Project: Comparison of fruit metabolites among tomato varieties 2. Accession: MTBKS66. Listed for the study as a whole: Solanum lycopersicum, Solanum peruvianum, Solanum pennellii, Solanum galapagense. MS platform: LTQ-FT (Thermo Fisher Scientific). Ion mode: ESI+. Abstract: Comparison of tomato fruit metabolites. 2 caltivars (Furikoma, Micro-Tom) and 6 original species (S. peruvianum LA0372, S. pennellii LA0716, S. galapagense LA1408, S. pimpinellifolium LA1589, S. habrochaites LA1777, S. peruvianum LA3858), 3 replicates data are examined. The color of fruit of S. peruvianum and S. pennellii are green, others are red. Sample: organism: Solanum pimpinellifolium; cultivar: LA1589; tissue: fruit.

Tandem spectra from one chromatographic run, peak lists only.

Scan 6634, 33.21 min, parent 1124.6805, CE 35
S (> 20 %)	1065.7129; 1066.6545; 1106.6663
M (5–20 %)	995.5516; 1105.7495
W (≤ 5 %)	994.5656; 1038.6107; 1067.6370; 1096.6978

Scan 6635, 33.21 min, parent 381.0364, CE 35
S (> 20 %)	311.9739; 312.9569

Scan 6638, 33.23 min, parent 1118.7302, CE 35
S (> 20 %)	777.3823; 795.2254; 868.5917; 903.2180; 921.1128; 957.0312; 957.6967; 1087.6252
M (5–20 %)	354.1933; 367.4026; 656.1895; 660.3595; 672.7262; 705.3447; 706.2823; 778.3613; 816.0205; 829.5547; 943.2604; 988.4041; 1010.9191; 1057.1655; 1083.2874
W (≤ 5 %)	939.4677

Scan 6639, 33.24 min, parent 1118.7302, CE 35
S (> 20 %)	777.4713; 794.1602; 827.3755; 990.7531; 1066.5665; 1101.8884
M (5–20 %)	592.7460; 880.7413; 906.4541; 956.0372; 1051.4701; 1098.1733

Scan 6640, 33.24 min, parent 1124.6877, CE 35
S (> 20 %)	1065.6620; 1066.6003; 1106.6160
M (5–20 %)	995.7017; 1105.6605
W (≤ 5 %)	994.5620; 1038.6660; 1067.6351; 1095.5908; 1096.5752

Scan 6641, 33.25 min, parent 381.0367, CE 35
S (> 20 %)	311.9728; 312.9654

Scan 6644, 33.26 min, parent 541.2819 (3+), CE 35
S (> 20 %)	736.5097
M (5–20 %)	491.2697; 509.6508; 525.6841
W (≤ 5 %)	497.7463; 680.0551; 737.4512

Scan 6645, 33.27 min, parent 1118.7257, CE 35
S (> 20 %)	384.3149; 576.3927; 637.9852; 794.3317; 817.7524; 821.2444; 846.1821; 862.1152; 956.2681; 988.4746; 1034.4521; 1075.7030
M (5–20 %)	777.3740

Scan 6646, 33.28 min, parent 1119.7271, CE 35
S (> 20 %)	795.3124; 957.2791
M (5–20 %)	544.1062; 676.3478; 716.5051; 777.1256; 835.4806; 920.9337; 939.0352; 1101.2793
W (≤ 5 %)	633.3632; 1008.8658; 1043.4023; 1091.7759

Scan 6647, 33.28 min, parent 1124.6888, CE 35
S (> 20 %)	1066.6249; 1106.6477
M (5–20 %)	995.5703; 1065.7278
W (≤ 5 %)	864.4738; 1038.6193; 1067.6886; 1096.6744; 1105.9552

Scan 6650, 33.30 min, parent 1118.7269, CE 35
S (> 20 %)	806.4186; 826.4521; 849.5256; 905.2466; 956.4265; 987.4224; 1034.2261; 1100.7085
M (5–20 %)	503.2430; 666.4525; 793.1445; 794.7529; 835.1552

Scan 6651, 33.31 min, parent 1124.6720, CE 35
S (> 20 %)	1065.6248; 1066.6125; 1106.5947
M (5–20 %)	994.5234; 995.6182; 1105.6599
W (≤ 5 %)	863.5693; 898.5162; 1037.5959; 1038.6135; 1067.6589; 1095.6340; 1096.6802

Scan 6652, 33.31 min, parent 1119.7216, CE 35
S (> 20 %)	795.3117; 957.2870; 1083.3464
M (5–20 %)	688.4281; 706.4010; 714.3821; 777.1569; 840.5995; 875.2545; 895.1792; 915.7618; 981.2828; 990.0320; 1101.1001
W (≤ 5 %)	491.3544; 690.0702; 705.6409; 800.6572; 837.0121; 885.3795; 921.9678; 939.8771; 1009.1837

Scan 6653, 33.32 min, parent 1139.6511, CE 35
S (> 20 %)	1081.5320; 1121.5913
W (≤ 5 %)	1010.4772; 1053.5559; 1082.5659; 1111.4838

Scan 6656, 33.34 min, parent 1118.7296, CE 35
S (> 20 %)	938.4462; 956.4105
M (5–20 %)	618.5283; 640.5137; 720.0977; 725.0151; 772.1566; 776.4642; 826.3503; 838.5680; 980.4919; 1020.5588
W (≤ 5 %)	758.0861; 1064.7224

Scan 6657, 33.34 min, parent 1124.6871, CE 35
S (> 20 %)	1065.7966; 1066.6401; 1106.6003
M (5–20 %)	995.5562
W (≤ 5 %)	994.5869; 1038.6167; 1062.6819; 1067.5703; 1096.5592; 1105.7935

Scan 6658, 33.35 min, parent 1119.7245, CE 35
S (> 20 %)	795.2291; 957.2063
M (5–20 %)	706.4205; 760.1669; 777.5963; 1065.2462
W (≤ 5 %)	512.2527; 558.8252; 720.6454; 746.1603; 781.3197; 819.6377; 903.4576; 939.2064; 972.4559; 977.6952; 992.2766; 1019.4810

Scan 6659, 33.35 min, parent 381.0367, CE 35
S (> 20 %)	311.9951; 312.9427

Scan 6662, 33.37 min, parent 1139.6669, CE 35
S (> 20 %)	1081.5393; 1121.5251
W (≤ 5 %)	1010.5474; 1053.7109; 1082.4893; 1111.4924

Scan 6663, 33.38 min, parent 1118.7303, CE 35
S (> 20 %)	475.3711; 497.8298; 582.3842; 637.3670; 682.6844; 794.5709; 955.7466; 956.6481; 993.0994; 1030.3989
M (5–20 %)	429.2514; 445.2672; 485.8946; 502.3722; 806.1006

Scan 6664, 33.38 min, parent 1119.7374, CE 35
S (> 20 %)	795.3057; 957.3477
M (5–20 %)	557.3156; 706.6206; 921.3580; 939.3361; 959.2039; 1083.4467; 1101.3535
W (≤ 5 %)	660.3153; 708.4528; 775.7842; 777.1907; 796.0243; 799.3145; 837.2297; 868.1139; 903.6437

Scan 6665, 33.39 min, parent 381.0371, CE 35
S (> 20 %)	311.9732; 312.9997

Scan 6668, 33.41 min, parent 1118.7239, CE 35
S (> 20 %)	453.0751; 515.5668; 681.4909; 714.1343; 736.3635; 839.9604; 956.5012; 984.8163
M (5–20 %)	955.3904

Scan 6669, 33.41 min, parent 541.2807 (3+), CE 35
S (> 20 %)	736.5493
M (5–20 %)	491.4937; 498.0484; 509.7033; 525.6357
W (≤ 5 %)	626.3856; 679.7606

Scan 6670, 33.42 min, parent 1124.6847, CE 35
S (> 20 %)	1065.7742; 1066.6450; 1106.7208
M (5–20 %)	995.6117; 1106.0596
W (≤ 5 %)	864.4707; 994.6550; 1038.5844; 1067.6809; 1096.6755

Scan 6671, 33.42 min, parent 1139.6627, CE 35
S (> 20 %)	1081.5408; 1121.5837
W (≤ 5 %)	1010.6096; 1053.5649; 1082.5620; 1111.5651

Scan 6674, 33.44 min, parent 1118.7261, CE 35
S (> 20 %)	558.3944; 665.8564; 827.5702; 956.2074; 1032.4038; 1100.3726
M (5–20 %)	634.2174; 649.6439; 681.5664; 774.3651; 957.4702

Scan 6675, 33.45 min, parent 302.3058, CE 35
S (> 20 %)	284.3129
M (5–20 %)	266.3286

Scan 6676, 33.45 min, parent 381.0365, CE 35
S (> 20 %)	311.9987; 312.9593

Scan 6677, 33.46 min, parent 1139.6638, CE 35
S (> 20 %)	1081.5552; 1121.5988
W (≤ 5 %)	1010.5017; 1053.5707; 1082.6005; 1111.6099

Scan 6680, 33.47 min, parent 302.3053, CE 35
S (> 20 %)	284.2852

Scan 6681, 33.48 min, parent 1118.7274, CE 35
S (> 20 %)	482.2372; 485.4504; 789.4305; 794.5762; 823.3865; 827.6022; 938.6084; 955.1287; 956.5292; 1029.5354; 1106.3075
M (5–20 %)	573.4211

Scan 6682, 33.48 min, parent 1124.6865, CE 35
S (> 20 %)	1065.7363; 1066.5979; 1106.6492
M (5–20 %)	995.5454; 1105.9996
W (≤ 5 %)	899.5146; 1038.6456; 1067.5372; 1096.6669

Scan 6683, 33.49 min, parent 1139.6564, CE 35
S (> 20 %)	1081.5745; 1121.6019
M (5–20 %)	1010.4871
W (≤ 5 %)	1053.5134; 1082.5831; 1111.5596

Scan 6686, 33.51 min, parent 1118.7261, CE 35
S (> 20 %)	470.2803; 482.5145; 822.1746; 830.0847; 874.2297; 955.3315; 956.3666; 958.6318; 989.7743; 1030.4080; 1100.4060
M (5–20 %)	647.3145; 673.1118; 794.1187; 868.4293; 996.4066; 1074.5143

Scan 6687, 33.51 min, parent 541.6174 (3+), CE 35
S (> 20 %)	736.4140; 737.0299
M (5–20 %)	491.6517; 509.9015; 525.8112; 680.3339
W (≤ 5 %)	497.8705; 582.8970

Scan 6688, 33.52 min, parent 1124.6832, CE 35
S (> 20 %)	1065.5601; 1066.5784; 1106.6346
M (5–20 %)	995.5958; 1105.7754
W (≤ 5 %)	994.6016; 1038.7233; 1062.7285; 1067.5382; 1096.6349

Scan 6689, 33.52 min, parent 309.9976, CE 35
S (> 20 %)	244.0096; 246.0738; 267.9370; 282.0073
M (5–20 %)	177.0318; 202.0444; 204.0594; 209.2098; 245.1925; 247.1740
W (≤ 5 %)	175.0706; 208.1454; 211.2357; 240.0353

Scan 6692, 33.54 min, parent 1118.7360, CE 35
S (> 20 %)	634.0425; 641.1674; 794.4280; 826.6147; 827.5084; 837.4056; 884.5267; 927.4705; 956.3143; 1031.5754; 1087.1394
M (5–20 %)	485.2172; 521.6926; 938.3771; 1091.8385; 1100.8086

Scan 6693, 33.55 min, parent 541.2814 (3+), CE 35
S (> 20 %)	736.3511; 737.0065
M (5–20 %)	491.3727; 497.8555; 509.7509; 525.7148; 679.9827
W (≤ 5 %)	456.1616; 482.0390; 626.3682

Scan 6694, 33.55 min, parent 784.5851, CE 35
S (> 20 %)	278.2921; 388.2877; 502.2116; 506.3568; 521.4606; 601.7481; 626.4558; 629.2930; 643.3045; 662.2712; 685.1355; 700.3016; 732.3827; 766.2101
M (5–20 %)	259.0944; 379.3420; 380.3580; 409.1465; 504.4218; 539.5166; 596.5611; 604.3973; 612.0381; 618.4261; 622.2650; 680.2794; 734.3766; 741.2079

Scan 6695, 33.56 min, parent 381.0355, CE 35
S (> 20 %)	312.1250; 313.0409

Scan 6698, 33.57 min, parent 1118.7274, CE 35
S (> 20 %)	728.1580; 823.4813; 956.4656; 989.0752
M (5–20 %)	610.2360; 664.4719; 682.4377; 707.3574; 794.5305; 818.2554; 855.8406; 876.5073; 892.2914; 997.5121; 1100.3151

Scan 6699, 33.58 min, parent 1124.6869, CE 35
S (> 20 %)	1065.6802; 1066.5894; 1106.6368
M (5–20 %)	995.5668; 1105.6846
W (≤ 5 %)	864.4949; 994.4435; 1038.5933; 1067.6626; 1096.8032

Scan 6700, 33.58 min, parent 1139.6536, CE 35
S (> 20 %)	1081.5791; 1121.5907
W (≤ 5 %)	1010.5035; 1053.6644; 1082.5663; 1111.5933

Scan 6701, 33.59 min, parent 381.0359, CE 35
S (> 20 %)	312.0097; 313.0152

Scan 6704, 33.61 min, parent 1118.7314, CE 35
S (> 20 %)	671.1766; 698.1748; 800.3319; 956.1852; 1005.4685; 1054.6842; 1082.0547; 1100.4768
M (5–20 %)	610.4077; 741.9435; 779.4166; 794.5637; 826.2379; 992.3787; 1074.0837; 1074.9763

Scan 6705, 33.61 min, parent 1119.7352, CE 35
S (> 20 %)	795.4206; 957.3501
M (5–20 %)	672.1963; 674.4181; 706.4478; 777.2527; 837.2062; 843.4082; 1083.5527; 1101.7374
W (≤ 5 %)	441.1358; 656.3731; 666.1872; 688.0151; 688.7087; 705.3898; 814.6469; 850.3529; 873.3657; 903.1085; 921.5402; 939.3247; 1082.6758; 1102.5479

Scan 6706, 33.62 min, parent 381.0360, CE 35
S (> 20 %)	312.0164; 313.0100

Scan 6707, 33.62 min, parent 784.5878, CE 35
S (> 20 %)	349.3594; 395.4404; 429.2676; 506.3077; 539.3953; 553.4566; 583.2213; 628.3287; 643.1655; 732.1478; 743.2918; 766.1746; 767.5580
M (5–20 %)	283.2584; 307.6813; 334.2674; 383.2364; 421.4719; 437.4020; 440.2010; 454.1071; 600.7952; 606.8636; 626.4356; 641.7988; 680.5667; 683.5538; 765.1153

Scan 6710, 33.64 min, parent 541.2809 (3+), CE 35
S (> 20 %)	736.5335
M (5–20 %)	491.2770; 509.7178
W (≤ 5 %)	482.0187; 497.8998; 525.4892; 582.7529; 680.0262; 737.4032
